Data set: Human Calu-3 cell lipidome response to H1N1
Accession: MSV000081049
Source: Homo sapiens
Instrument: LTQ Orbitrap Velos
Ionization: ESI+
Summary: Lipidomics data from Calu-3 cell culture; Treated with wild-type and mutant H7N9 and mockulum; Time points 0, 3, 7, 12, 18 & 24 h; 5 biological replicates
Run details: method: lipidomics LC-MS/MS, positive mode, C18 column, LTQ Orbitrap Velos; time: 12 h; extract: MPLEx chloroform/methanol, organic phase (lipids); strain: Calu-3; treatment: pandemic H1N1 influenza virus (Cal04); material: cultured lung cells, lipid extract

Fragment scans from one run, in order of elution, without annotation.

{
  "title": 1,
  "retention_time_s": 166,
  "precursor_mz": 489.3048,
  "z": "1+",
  "x": [101.8834,106.8734,110.0930,153.0644,263.0428,264.0501,265.0522,284.0268,319.1101,320.1125,321.1153,333.0429,366.1528,375.1715,376.1746,377.1777,413.9032,431.2221,453.0812,474.3707],
  "rel_int": [0.02,0.02,0.02,0.02,0.12,0.16,0.07,0.02,0.19,0.65,0.50,0.02,0.03,0.07,0.62,1.00,0.02,0.05,0.03,0.02]
}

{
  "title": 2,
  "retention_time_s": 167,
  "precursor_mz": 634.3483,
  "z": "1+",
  "x": [137.1515,265.0632,266.3214,293.2259,314.1258,349.3945,401.1782,470.2833,479.5414,482.3825,490.4614,520.0265,536.3759,544.4399,552.0103,560.6309,578.1641,588.7745,590.2548,597.6194,599.0134,613.0999,616.2672,617.1897,617.8568,618.9585,623.9578,628.0731],
  "rel_int": [0.08,0.21,0.18,0.13,0.09,0.17,0.28,0.08,0.09,0.21,0.11,0.12,0.19,0.23,0.09,0.22,0.23,0.20,0.20,0.14,0.12,0.16,1.00,0.36,0.14,0.09,0.09,0.31]
}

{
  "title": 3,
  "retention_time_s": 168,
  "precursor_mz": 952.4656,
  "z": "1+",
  "x": [440.0619,452.1841,473.4246,482.5274,488.5120,492.3612,551.5518,580.5115,689.7982,774.5726,822.5420,837.5087,858.5520,865.5734,871.6206,881.6658,888.5527,896.3871,906.4545,909.3025,914.2772,915.5383,916.6205,923.0586,930.3065,933.9637,934.5906,935.4247],
  "rel_int": [0.10,0.17,0.21,0.09,0.13,0.16,0.09,0.11,0.09,0.10,0.08,0.13,0.17,0.25,0.19,0.12,0.11,0.37,0.16,0.10,0.10,0.09,0.14,0.11,0.11,0.21,1.00,0.41]
}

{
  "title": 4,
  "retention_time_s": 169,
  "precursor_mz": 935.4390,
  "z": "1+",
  "x": [319.0590,337.0298,375.1210,431.1937,449.1560,487.2477,875.5349,879.3676,899.7949,907.4551,917.1862,918.1385],
  "rel_int": [0.03,0.02,0.29,0.47,0.02,1.00,0.03,0.03,0.04,0.02,0.11,0.03]
}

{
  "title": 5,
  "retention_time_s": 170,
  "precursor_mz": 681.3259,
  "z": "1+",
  "x": [195.1009,377.7926,395.3931,451.3343,463.2359,490.3579,496.4977,511.3758,521.5676,538.9686,553.3962,567.4026,569.2460,597.3838,601.4411,625.1772,626.2838,637.4594,645.5168,653.4564,654.3538,657.9450,660.3043,663.2621,664.4324,666.0984,674.6367,677.0226],
  "rel_int": [1.00,0.14,0.19,0.16,0.14,0.13,0.18,0.11,0.15,0.21,0.13,0.14,0.21,0.15,0.10,0.16,0.10,0.21,0.15,0.18,0.25,0.19,0.20,0.59,0.26,0.11,0.19,0.25]
}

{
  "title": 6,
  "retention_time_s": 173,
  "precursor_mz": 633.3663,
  "x": [135.0834,163.1509,179.1518,247.2559,265.2669,267.2122,275.2483,293.2565,295.2703,321.3394,341.3700,343.8576,349.3829,467.3203,519.4803,541.6586,551.0369,558.2032,559.6430,570.3450,571.2391,576.8948,587.3040,588.2619,603.2346,615.3717,616.4641,624.0269],
  "rel_int": [0.10,0.11,0.10,0.15,0.62,0.10,0.09,0.73,0.24,0.19,0.30,0.15,0.49,0.09,0.18,0.11,0.08,0.13,0.29,0.15,0.08,0.21,0.09,0.34,0.11,1.00,0.14,0.20]
}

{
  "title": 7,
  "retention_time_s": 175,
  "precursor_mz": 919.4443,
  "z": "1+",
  "x": [403.3244,531.5105,578.4464,591.6404,596.3792,620.5651,628.7966,653.1228,760.7313,762.8116,813.8680,827.5408,832.8573,839.8762,848.4941,864.3698,873.4847,875.1785,889.0771,892.4847,893.6317,895.2528,896.4448,898.2148,901.4832,902.2958,906.6479,916.6853],
  "rel_int": [0.23,0.26,0.38,0.53,0.30,0.35,0.27,0.20,0.26,0.42,0.49,0.33,0.36,0.46,0.55,0.23,0.77,0.27,0.42,0.25,0.35,0.96,0.47,0.52,1.00,0.87,0.21,0.33]
}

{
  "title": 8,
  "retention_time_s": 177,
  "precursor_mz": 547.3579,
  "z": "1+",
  "x": [177.0817,191.1568,253.2063,265.1801,268.1927,293.2232,295.1188,311.2728,341.1274,357.3812,361.2693,369.4330,397.8229,405.3846,435.7733,453.3096,462.3570,467.4338,487.3876,488.1646,491.1187,502.3083,503.2790,504.2618,515.4603,529.2543,530.4106,536.0436],
  "rel_int": [0.23,0.09,0.07,0.12,0.10,0.08,0.49,0.11,0.67,0.15,0.07,0.08,0.07,0.09,0.09,0.15,0.12,0.19,1.00,0.15,0.15,0.17,0.14,0.10,0.10,0.67,0.34,0.09]
}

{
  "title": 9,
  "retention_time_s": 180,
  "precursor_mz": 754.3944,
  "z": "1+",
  "x": [266.9183,392.2164,412.0431,416.4583,436.0070,487.4113,488.4206,499.4425,524.4722,572.2983,577.4197,591.5909,620.3879,656.7361,672.1846,689.4962,694.3827,697.6237,699.3712,710.3412,726.8755,727.5627,729.0601,735.6014,736.4095,739.4028,743.2675,745.4358],
  "rel_int": [0.10,0.16,0.13,0.15,0.27,0.08,0.29,0.09,0.14,0.17,0.12,0.09,0.09,0.49,0.09,0.07,0.14,0.13,0.19,0.36,0.15,0.12,0.19,0.74,1.00,0.11,0.24,0.30]
}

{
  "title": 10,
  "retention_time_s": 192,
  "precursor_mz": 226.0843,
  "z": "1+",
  "x": [96.1350,144.0630,149.9268,160.0461,166.9486,184.8498,194.0698,201.9330],
  "rel_int": [0.10,0.11,0.21,0.08,1.00,0.05,0.28,0.09]
}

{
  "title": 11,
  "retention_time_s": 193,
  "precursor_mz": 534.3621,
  "x": [104.9922,106.8769,128.9536,133.0858,134.0188,140.0681,160.0341,169.9853,171.0205,186.9950,187.9988,216.0205,253.0248,268.9981,280.0896,286.9483,288.9077,288.9449,288.9810,298.0243,318.0174,322.9150,347.9211,415.8609,433.8652,474.8711,475.8715,492.8820],
  "rel_int": [0.48,0.04,0.30,0.11,0.18,0.85,0.29,0.13,0.07,1.00,0.06,0.06,0.07,0.45,0.06,0.04,0.04,0.04,0.05,0.07,0.06,0.04,0.10,0.09,0.04,0.38,0.07,0.13]
}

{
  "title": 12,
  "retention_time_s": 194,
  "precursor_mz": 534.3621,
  "x": [241.1754,314.0187,323.9868,370.0499,371.0064,372.1254,384.8318,386.0269,414.1492,417.0438,431.2687,444.0006,446.1989,451.1255,452.1356,453.0387,453.8524,462.3798,467.1202,468.2752,470.2789,471.6828,472.9134,474.0774,502.1852,502.8686,526.8577,534.3645],
  "rel_int": [0.05,0.18,0.07,0.22,0.17,0.07,0.06,0.12,0.08,0.08,0.07,0.06,0.05,0.05,0.51,1.00,0.07,0.08,0.06,0.15,0.06,0.10,0.13,0.27,0.09,0.08,0.05,0.93]
}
